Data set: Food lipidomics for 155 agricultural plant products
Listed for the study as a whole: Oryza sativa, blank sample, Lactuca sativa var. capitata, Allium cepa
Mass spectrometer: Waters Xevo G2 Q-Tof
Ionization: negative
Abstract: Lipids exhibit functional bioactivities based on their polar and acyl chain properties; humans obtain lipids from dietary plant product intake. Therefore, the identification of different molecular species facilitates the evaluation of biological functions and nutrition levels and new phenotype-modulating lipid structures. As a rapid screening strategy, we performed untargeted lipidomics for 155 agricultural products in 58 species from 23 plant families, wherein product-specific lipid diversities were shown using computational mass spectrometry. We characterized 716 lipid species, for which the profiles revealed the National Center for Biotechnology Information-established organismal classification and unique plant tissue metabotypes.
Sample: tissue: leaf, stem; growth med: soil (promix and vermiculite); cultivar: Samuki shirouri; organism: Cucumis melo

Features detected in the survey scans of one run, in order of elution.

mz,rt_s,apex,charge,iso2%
144.8831,815,2.6e2,-,-
322.7178,815,2.7e2,-,-
320.7243,816,2.1e2,-,-
187.8637,816,6.7e2,-,-
178.9788,816,3.7e2,-,-
180.9251,816,3.5e2,-,-
148.0520,816,2.5e2,-,-
195.8119,816,4.5e2,-,-
180.9221,816,4.5e2,-,-
162.8403,816,4.1e2,-,-
180.8404,816,6.1e2,-,-
132.8664,817,5.9e2,-,-
206.9737,817,3.0e2,-,-
121.0402,817,2.6e2,-,-
136.8647,817,2.8e2,-,-
182.9210,817,2.3e2,-,-
278.7319,817,2.2e2,-,-
216.8803,817,1.9e2,-,-
197.8079,818,6.0e2,-,-
168.8890,818,2.1e2,-,-
197.8116,818,5.2e2,-,-
187.8571,818,2.6e2,-,-
178.9795,818,2.2e2,-,-
137.0097,818,2.1e2,-,-
107.0305,818,1.9e2,-,-
109.0433,819,5.1e2,-,-
219.8448,819,6.3e2,-,-
320.7175,819,2.9e2,-,-
169.8394,819,2.3e2,-,-
221.8412,819,3.9e2,-,-
174.9564,819,2.0e2,-,-
255.8259,820,2.6e2,-,-
187.8617,820,3.7e2,-,-
322.7132,821,2.5e2,-,-
180.9238,821,3.2e2,-,-
146.9641,821,3.3e2,-,-
107.0243,821,2.5e2,-,-
160.8412,821,3.2e2,-,-
261.8923,821,2.0e2,-,-
143.8641,822,3.9e2,-,-
